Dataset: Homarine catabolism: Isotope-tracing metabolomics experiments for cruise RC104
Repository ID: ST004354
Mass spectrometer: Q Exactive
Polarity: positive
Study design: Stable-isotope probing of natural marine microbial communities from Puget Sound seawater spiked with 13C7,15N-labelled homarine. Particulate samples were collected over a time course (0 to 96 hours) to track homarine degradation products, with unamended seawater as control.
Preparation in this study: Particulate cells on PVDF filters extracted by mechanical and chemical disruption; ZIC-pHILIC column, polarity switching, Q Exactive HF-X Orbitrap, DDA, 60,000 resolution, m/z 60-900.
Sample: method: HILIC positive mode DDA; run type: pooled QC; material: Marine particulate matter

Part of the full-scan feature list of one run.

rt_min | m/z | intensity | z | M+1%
2.38 | 138.091 | 6.5e4 | - | -
2.38 | 261.217 | 6.0e4 | - | -
2.38 | 217.154 | 5.2e4 | - | -
2.38 | 344.254 | 5.0e4 | - | -
2.38 | 272.233 | 4.5e4 | - | -
2.38 | 155.106 | 4.0e4 | - | -
2.38 | 402.233 | 3.9e4 | - | -
2.38 | 285.228 | 3.4e4 | - | -
2.38 | 272.196 | 3.0e4 | - | -
2.38 | 264.180 | 2.9e4 | - | -
2.38 | 199.040 | 2.7e4 | - | -
2.38 | 357.238 | 2.6e4 | - | -
2.38 | 359.229 | 2.5e4 | - | -
2.38 | 288.191 | 1.7e4 | - | -
2.38 | 332.170 | 1.5e4 | - | -
2.38 | 222.133 | 1.5e4 | - | -
2.38 | 216.123 | 1.2e4 | - | -
2.38 | 212.128 | 1.2e4 | - | -
2.38 | 126.091 | 1.1e4 | - | -
2.38 | 318.154 | 1.0e4 | - | -
2.38 | 163.075 | 8.8e3 | - | -
2.40 | 284.134 | 6.7e4 | - | -
2.40 | 382.170 | 6.6e4 | - | -
2.40 | 244.154 | 6.5e4 | - | -
2.40 | 232.154 | 6.5e4 | - | -
2.40 | 426.196 | 6.3e4 | - | -
2.40 | 98.097 | 6.1e4 | - | -
2.40 | 137.071 | 5.8e4 | - | -
2.40 | 295.165 | 5.5e4 | - | -
2.40 | 264.144 | 5.5e4 | - | -
2.40 | 342.175 | 5.1e4 | - | -
2.40 | 335.133 | 5.1e4 | - | -
2.40 | 184.133 | 5.0e4 | - | -
2.40 | 415.157 | 4.6e4 | - | -
2.40 | 102.092 | 4.2e4 | - | -
2.40 | 402.248 | 4.2e4 | - | -
2.40 | 356.254 | 4.1e4 | - | -
2.40 | 365.195 | 4.0e4 | - | -
2.40 | 362.253 | 3.9e4 | - | -
2.40 | 186.112 | 3.9e4 | - | -
2.40 | 294.154 | 3.8e4 | - | -
2.40 | 386.253 | 3.6e4 | - | -
2.40 | 211.096 | 3.5e4 | - | -
2.40 | 322.185 | 3.4e4 | - | -
2.40 | 358.222 | 3.3e4 | - | -
2.40 | 120.081 | 3.1e4 | - | -
2.40 | 123.081 | 3.1e4 | - | -
2.40 | 256.165 | 3.1e4 | - | -
2.40 | 107.071 | 3.1e4 | - | -
2.40 | 139.075 | 3.0e4 | - | -
2.40 | 258.170 | 3.0e4 | - | -
2.40 | 201.112 | 2.9e4 | - | -
2.40 | 306.154 | 2.9e4 | - | -
2.40 | 124.076 | 2.8e4 | - | -
2.40 | 274.176 | 2.8e4 | - | -
2.40 | 388.269 | 2.8e4 | - | -
2.40 | 274.212 | 2.7e4 | - | -
2.40 | 88.040 | 2.7e4 | - | -
2.40 | 400.233 | 2.7e4 | - | -
2.40 | 152.107 | 2.7e4 | - | -
2.40 | 318.202 | 2.6e4 | - | -
2.40 | 275.112 | 2.6e4 | - | -
2.40 | 354.175 | 2.6e4 | - | -
2.40 | 374.217 | 2.6e4 | - | -
2.40 | 246.170 | 2.5e4 | - | -
2.40 | 97.065 | 2.5e4 | - | -
2.40 | 274.128 | 2.5e4 | - | -
2.40 | 187.096 | 2.5e4 | - | -
2.40 | 154.086 | 2.4e4 | - | -
2.40 | 360.237 | 2.4e4 | - | -
2.40 | 93.070 | 2.4e4 | - | -
2.40 | 310.149 | 2.4e4 | - | -
2.40 | 428.264 | 2.4e4 | - | -
2.40 | 181.026 | 2.3e4 | - | -
2.40 | 245.153 | 2.3e4 | - | -
2.40 | 318.191 | 2.3e4 | - | -
2.40 | 211.107 | 2.3e4 | - | -
2.40 | 290.207 | 2.2e4 | - | -
2.40 | 263.164 | 2.2e4 | - | -
2.40 | 396.186 | 2.2e4 | - | -
2.40 | 368.191 | 2.2e4 | - | -
2.40 | 352.160 | 2.2e4 | - | -
2.40 | 132.066 | 2.1e4 | - | -
2.40 | 193.122 | 2.1e4 | - | -
2.40 | 260.149 | 2.1e4 | - | -
2.40 | 95.050 | 2.1e4 | - | -
2.40 | 416.227 | 2.1e4 | - | -
2.40 | 226.144 | 2.1e4 | - | -
2.40 | 230.138 | 2.0e4 | - | -
2.40 | 213.112 | 2.0e4 | - | -
2.40 | 149.096 | 2.0e4 | - | -
2.40 | 219.122 | 2.0e4 | - | -
2.40 | 330.191 | 1.9e4 | - | -
2.40 | 181.086 | 1.9e4 | - | -
2.40 | 228.159 | 1.9e4 | - | -
2.40 | 200.128 | 1.9e4 | - | -
2.40 | 302.159 | 1.9e4 | - | -
2.40 | 351.216 | 1.8e4 | - | -
2.40 | 332.206 | 1.8e4 | - | -
2.40 | 218.138 | 1.8e4 | - | -
2.40 | 288.180 | 1.7e4 | - | -
2.40 | 428.212 | 1.7e4 | - | -
2.40 | 316.175 | 1.7e4 | - | -
2.40 | 214.143 | 1.7e4 | - | -
2.40 | 276.144 | 1.7e4 | - | -
2.40 | 147.080 | 1.6e4 | - | -
2.40 | 160.097 | 1.6e4 | - | -
2.40 | 346.186 | 1.6e4 | - | -
2.40 | 182.117 | 1.6e4 | - | -
2.40 | 210.112 | 1.5e4 | - | -
2.40 | 131.086 | 1.5e4 | - | -
2.40 | 193.133 | 1.4e4 | - | -
2.40 | 244.118 | 1.4e4 | - | -
2.40 | 372.201 | 1.4e4 | - | -
2.40 | 398.217 | 1.3e4 | - | -
2.40 | 60.045 | 1.3e4 | - | -
2.40 | 247.117 | 1.2e4 | - | -
2.40 | 98.060 | 1.2e4 | - | -
2.40 | 272.149 | 1.2e4 | - | -
2.42 | 312.201 | 6.9e4 | - | -
2.42 | 204.123 | 6.4e4 | - | -
2.42 | 314.180 | 6.2e4 | - | -
2.42 | 101.060 | 4.3e4 | - | -
2.42 | 169.086 | 4.1e4 | - | -
2.42 | 156.102 | 3.9e4 | - | -
2.42 | 246.133 | 3.0e4 | - | -
2.42 | 278.159 | 3.0e4 | - | -
2.42 | 274.165 | 2.9e4 | - | -
2.42 | 94.546 | 2.8e4 | - | -
2.42 | 218.102 | 2.7e4 | - | -
2.42 | 334.222 | 2.6e4 | - | -
2.42 | 444.259 | 2.5e4 | - | -
2.42 | 152.070 | 2.5e4 | - | -
2.42 | 418.243 | 2.4e4 | - | -
2.42 | 125.071 | 2.4e4 | - | -
2.42 | 202.107 | 2.1e4 | - | -
2.42 | 166.086 | 2.0e4 | - | -
2.42 | 248.149 | 2.0e4 | - | -
2.42 | 208.108 | 1.9e4 | - | -
2.42 | 86.097 | 1.9e4 | - | -
2.42 | 128.107 | 1.9e4 | - | -
2.42 | 138.066 | 1.8e4 | - | -
2.42 | 180.102 | 1.8e4 | - | -
2.42 | 144.102 | 1.8e4 | - | -
2.42 | 127.075 | 1.8e4 | - | -
2.42 | 272.170 | 1.7e4 | - | -
2.42 | 412.217 | 1.7e4 | - | -
2.42 | 112.076 | 1.6e4 | - | -
2.42 | 127.087 | 1.6e4 | - | -
2.42 | 131.118 | 1.6e4 | - | -
2.42 | 344.206 | 1.5e4 | - | -
2.42 | 188.139 | 1.5e4 | - | -
2.42 | 198.052 | 1.1e4 | - | -
2.44 | 440.249 | 2.0e4 | - | -
2.44 | 315.300 | 1.9e4 | - | -
2.44 | 142.086 | 1.8e4 | - | -
2.44 | 159.113 | 1.7e4 | - | -
2.47 | 101.071 | 1.2e4 | - | -
2.47 | 163.033 | 1.1e4 | - | -
2.47 | 233.915 | 1.1e4 | - | -
2.47 | 155.081 | 1.0e4 | - | -
2.49 | 165.068 | 4.9e4 | - | -
2.49 | 258.181 | 2.2e4 | - | -
2.49 | 191.111 | 1.2e4 | - | -
2.49 | 328.160 | 9.4e3 | - | -
2.49 | 142.097 | 8.7e3 | - | -
2.49 | 112.062 | 8.3e3 | - | -
2.51 | 298.096 | 2.0e4 | - | -
2.51 | 275.091 | 1.1e4 | - | -
2.51 | 302.171 | 1.0e4 | - | -
2.51 | 137.984 | 9.9e3 | - | -
2.51 | 213.093 | 9.6e3 | - | -
2.54 | 408.222 | 5.5e4 | 1 | 20
2.54 | 124.041 | 4.8e4 | - | -
2.54 | 380.191 | 3.6e4 | - | -
2.54 | 166.046 | 3.4e4 | - | -
2.54 | 120.972 | 2.4e4 | - | -
2.54 | 186.944 | 2.3e4 | - | -
2.54 | 143.048 | 1.7e4 | - | -
2.54 | 129.139 | 1.0e4 | - | -
2.54 | 202.918 | 8.8e3 | - | -
2.56 | 139.086 | 2.0e4 | - | -
2.56 | 166.050 | 1.1e4 | - | -
2.56 | 229.070 | 8.3e3 | - | -
2.56 | 174.185 | 7.9e3 | - | -
2.58 | 258.116 | 1.9e4 | - | -
2.58 | 207.059 | 8.9e3 | - | -
2.58 | 182.023 | 8.4e3 | - | -
2.61 | 256.059 | 9.5e3 | - | -
2.61 | 212.033 | 8.9e3 | - | -
2.61 | 226.210 | 8.4e3 | - | -
2.63 | 111.055 | 4.2e4 | - | -
2.63 | 113.071 | 1.2e4 | - | -
2.63 | 99.092 | 1.2e4 | - | -
2.63 | 274.057 | 1.0e4 | - | -
2.63 | 108.068 | 8.4e3 | - | -
2.66 | 144.927 | 3.8e4 | - | -
2.66 | 225.159 | 3.6e4 | - | -
2.66 | 175.096 | 3.2e4 | - | -
2.66 | 142.052 | 1.7e4 | - | -
2.66 | 183.160 | 8.6e3 | - | -
2.68 | 79.022 | 2.6e4 | - | -
2.68 | 296.045 | 8.5e3 | - | -
2.71 | 318.112 | 1.1e4 | - | -
2.71 | 215.089 | 8.7e3 | - | -
2.73 | 124.097 | 1.5e4 | - | -
2.73 | 228.144 | 1.4e4 | - | -
2.73 | 165.040 | 1.0e4 | - | -
2.75 | 89.071 | 2.4e4 | - | -
2.78 | 94.547 | 1.4e4 | - | -
2.80 | 84.058 | 3.5e4 | - | -
2.83 | 210.133 | 2.4e4 | - | -
2.83 | 242.222 | 2.3e4 | - | -
2.83 | 88.113 | 7.8e3 | - | -
2.85 | 185.103 | 1.9e4 | - | -
2.85 | 195.088 | 1.2e4 | - | -
2.90 | 99.056 | 2.3e4 | - | -
2.90 | 167.081 | 8.6e3 | - | -
2.90 | 213.094 | 7.8e3 | - | -
2.95 | 87.045 | 1.1e4 | - | -
3.02 | 166.097 | 2.2e4 | - | -
3.05 | 167.093 | 1.2e4 | - | -
3.05 | 149.071 | 1.0e4 | - | -
3.10 | 264.107 | 2.0e4 | - | -
3.10 | 148.097 | 1.8e4 | - | -
3.10 | 228.232 | 1.2e4 | - | -
3.12 | 215.088 | 9.6e3 | - | -
3.15 | 84.058 | 3.5e4 | - | -
3.17 | 292.139 | 3.3e4 | - | -
3.19 | 170.970 | 1.3e4 | - | -
3.27 | 186.185 | 1.0e4 | - | -
3.29 | 216.096 | 1.0e4 | - | -
3.29 | 177.054 | 1.0e4 | - | -
3.29 | 153.102 | 8.5e3 | - | -
3.34 | 87.056 | 4.6e4 | - | -
3.34 | 256.263 | 1.6e4 | - | -
3.34 | 215.089 | 9.5e3 | - | -
3.39 | 148.097 | 1.6e4 | - | -
3.39 | 126.066 | 9.8e3 | - | -
3.42 | 289.011 | 1.1e4 | - | -
3.44 | 334.069 | 1.3e4 | - | -
3.47 | 83.056 | 1.5e4 | - | -
3.47 | 332.071 | 1.4e4 | - | -
3.47 | 287.013 | 1.2e4 | - | -
3.52 | 82.066 | 1.6e4 | - | -
3.54 | 203.139 | 5.8e4 | - | -
3.54 | 124.041 | 3.3e4 | - | -
3.54 | 142.097 | 1.5e4 | - | -
3.56 | 371.326 | 1.3e4 | - | -
3.56 | 134.081 | 1.3e4 | - | -
3.56 | 192.123 | 1.3e4 | - | -
3.56 | 139.073 | 1.3e4 | - | -
3.56 | 157.097 | 8.6e3 | - | -
3.59 | 74.061 | 1.9e4 | - | -
3.59 | 210.079 | 9.8e3 | - | -
3.59 | 166.107 | 8.8e3 | - | -
3.59 | 171.099 | 7.8e3 | - | -
3.59 | 400.244 | 7.7e3 | - | -
3.61 | 147.959 | 1.1e4 | - | -
3.61 | 485.333 | 9.4e3 | - | -
3.66 | 336.326 | 1.4e4 | - | -
3.66 | 246.036 | 1.2e4 | - | -
3.69 | 84.058 | 3.2e4 | - | -
3.69 | 111.055 | 2.6e4 | - | -
3.69 | 215.139 | 1.6e4 | - | -
3.69 | 83.056 | 1.6e4 | - | -
3.69 | 157.170 | 1.3e4 | - | -
3.69 | 680.479 | 8.0e3 | - | -
3.76 | 141.066 | 1.4e4 | - | -
3.76 | 155.034 | 1.0e4 | - | -
3.79 | 178.072 | 1.3e4 | - | -
3.81 | 253.106 | 1.9e4 | - | -
3.81 | 144.065 | 8.8e3 | - | -
3.83 | 75.056 | 1.3e4 | - | -
3.83 | 215.088 | 9.0e3 | - | -
3.86 | 98.060 | 9.1e3 | - | -
3.88 | 233.149 | 2.0e4 | - | -
3.88 | 253.128 | 8.6e3 | - | -
3.88 | 213.094 | 8.5e3 | - | -
3.91 | 111.044 | 2.5e4 | - | -
3.91 | 227.139 | 1.3e4 | - | -
3.91 | 137.065 | 7.9e3 | - | -
3.93 | 233.186 | 5.5e4 | 1 | 11
3.93 | 145.097 | 5.3e4 | - | -
3.93 | 279.045 | 1.9e4 | - | -
3.93 | 83.066 | 1.8e4 | - | -
3.96 | 188.128 | 6.3e4 | 1 | 10
3.96 | 128.071 | 3.5e4 | - | -
3.96 | 142.123 | 3.4e4 | - | -
3.96 | 124.112 | 1.7e4 | - | -
3.96 | 270.154 | 1.6e4 | - | -
3.98 | 84.058 | 3.5e4 | - | -
3.98 | 83.056 | 1.9e4 | - | -
3.98 | 126.077 | 9.5e3 | - | -
4.01 | 281.149 | 9.6e3 | - | -
4.03 | 217.107 | 3.7e4 | - | -
4.05 | 93.045 | 6.1e4 | - | -
4.05 | 205.107 | 1.2e4 | - | -
4.05 | 240.144 | 1.1e4 | - | -
4.05 | 125.096 | 1.0e4 | - | -
4.08 | 223.117 | 2.0e4 | - | -
4.08 | 279.137 | 8.0e3 | - | -
4.10 | 118.123 | 7.0e4 | - | -
4.10 | 107.086 | 9.2e3 | - | -
4.10 | 400.887 | 8.0e3 | - | -
4.13 | 106.972 | 8.6e3 | - | -
4.20 | 215.089 | 1.0e4 | - | -
4.25 | 189.123 | 4.1e4 | - | -
4.25 | 372.249 | 2.7e4 | 1 | 25
4.25 | 211.107 | 1.1e4 | - | -
4.25 | 221.095 | 9.2e3 | - | -
4.30 | 125.043 | 6.1e4 | - | -
4.30 | 78.956 | 1.6e4 | - | -
4.30 | 230.138 | 1.2e4 | - | -
4.30 | 215.089 | 9.7e3 | - | -
4.30 | 204.087 | 8.5e3 | - | -
4.35 | 125.036 | 1.5e4 | - | -
4.35 | 138.055 | 9.5e3 | - | -
4.37 | 94.547 | 1.2e4 | - | -
4.37 | 156.954 | 1.1e4 | - | -
4.37 | 170.129 | 8.7e3 | - | -
4.40 | 179.064 | 8.3e3 | - | -
4.42 | 127.049 | 9.3e3 | - | -
4.42 | 128.046 | 8.7e3 | - | -
4.42 | 202.216 | 8.4e3 | - | -
4.42 | 102.066 | 8.2e3 | - | -
4.45 | 84.058 | 3.7e4 | - | -
4.45 | 211.107 | 9.5e3 | - | -
4.45 | 146.081 | 9.0e3 | - | -
4.47 | 194.067 | 1.1e4 | - | -
4.47 | 278.211 | 9.0e3 | - | -
4.54 | 176.092 | 1.4e4 | - | -
4.56 | 144.138 | 4.4e4 | - | -
4.56 | 246.054 | 1.6e4 | - | -
4.59 | 89.080 | 9.4e3 | - | -
4.59 | 213.146 | 8.9e3 | - | -
4.62 | 149.071 | 9.2e3 | - | -
4.64 | 214.064 | 4.2e4 | - | -
4.64 | 125.038 | 3.7e4 | - | -
4.64 | 117.102 | 1.4e4 | - | -
4.66 | 137.068 | 1.9e4 | - | -
4.66 | 141.088 | 1.8e4 | - | -
4.71 | 94.547 | 1.3e4 | - | -
4.81 | 112.062 | 1.7e4 | - | -
4.84 | 226.129 | 3.1e4 | - | -
4.84 | 232.154 | 2.1e4 | - | -
4.86 | 84.058 | 3.3e4 | - | -
4.89 | 271.107 | 9.2e3 | - | -
4.89 | 93.022 | 8.1e3 | - | -
4.89 | 272.111 | 7.7e3 | - | -
4.91 | 219.134 | 2.8e4 | - | -
4.91 | 199.111 | 1.3e4 | - | -
4.91 | 276.107 | 1.3e4 | - | -
4.91 | 234.133 | 8.9e3 | - | -
4.93 | 269.101 | 3.7e4 | - | -
4.93 | 140.143 | 8.6e3 | - | -
4.96 | 215.089 | 9.3e3 | - | -
4.96 | 82.014 | 8.3e3 | - | -
4.98 | 216.095 | 8.8e3 | - | -
4.98 | 174.185 | 8.1e3 | - | -
5.01 | 120.102 | 3.3e4 | - | -
5.03 | 134.118 | 8.2e3 | - | -
5.06 | 188.957 | 6.4e4 | - | -
5.10 | 84.058 | 3.0e4 | - | -
5.10 | 493.326 | 8.4e3 | - | -
5.13 | 190.957 | 5.7e4 | - | -
5.13 | 112.051 | 1.5e4 | - | -
5.13 | 349.144 | 1.1e4 | - | -
5.15 | 160.062 | 1.6e4 | - | -
5.15 | 396.394 | 9.3e3 | - | -
5.18 | 139.065 | 6.7e4 | 1 | 18
5.18 | 140.056 | 1.7e4 | - | -
5.18 | 347.149 | 1.1e4 | - | -
5.18 | 168.946 | 1.0e4 | - | -
5.18 | 146.064 | 9.9e3 | - | -
5.18 | 142.069 | 8.3e3 | - | -
5.20 | 140.062 | 5.2e4 | - | -
5.20 | 125.038 | 4.5e4 | - | -
5.20 | 119.035 | 3.3e4 | - | -
5.20 | 258.170 | 1.0e4 | - | -
5.22 | 139.053 | 1.1e4 | - | -
5.22 | 128.107 | 9.9e3 | - | -
5.22 | 213.093 | 7.7e3 | - | -
5.25 | 198.079 | 4.2e4 | - | -
5.25 | 148.097 | 1.2e4 | - | -
5.25 | 207.059 | 8.4e3 | - | -
5.27 | 223.107 | 8.7e3 | - | -
5.30 | 243.137 | 9.3e3 | - | -
5.32 | 84.058 | 3.3e4 | - | -
5.35 | 129.066 | 1.2e4 | - | -
5.35 | 104.107 | 9.5e3 | - | -
5.42 | 242.158 | 9.0e3 | - | -
5.42 | 219.170 | 8.3e3 | - | -
5.42 | 60.058 | 7.8e3 | - | -
5.47 | 116.107 | 1.7e4 | - | -
5.47 | 245.149 | 7.7e3 | - | -
5.49 | 277.922 | 1.9e4 | - | -
5.49 | 215.089 | 9.9e3 | - | -
5.49 | 262.172 | 8.9e3 | - | -
5.52 | 192.944 | 3.0e4 | - | -
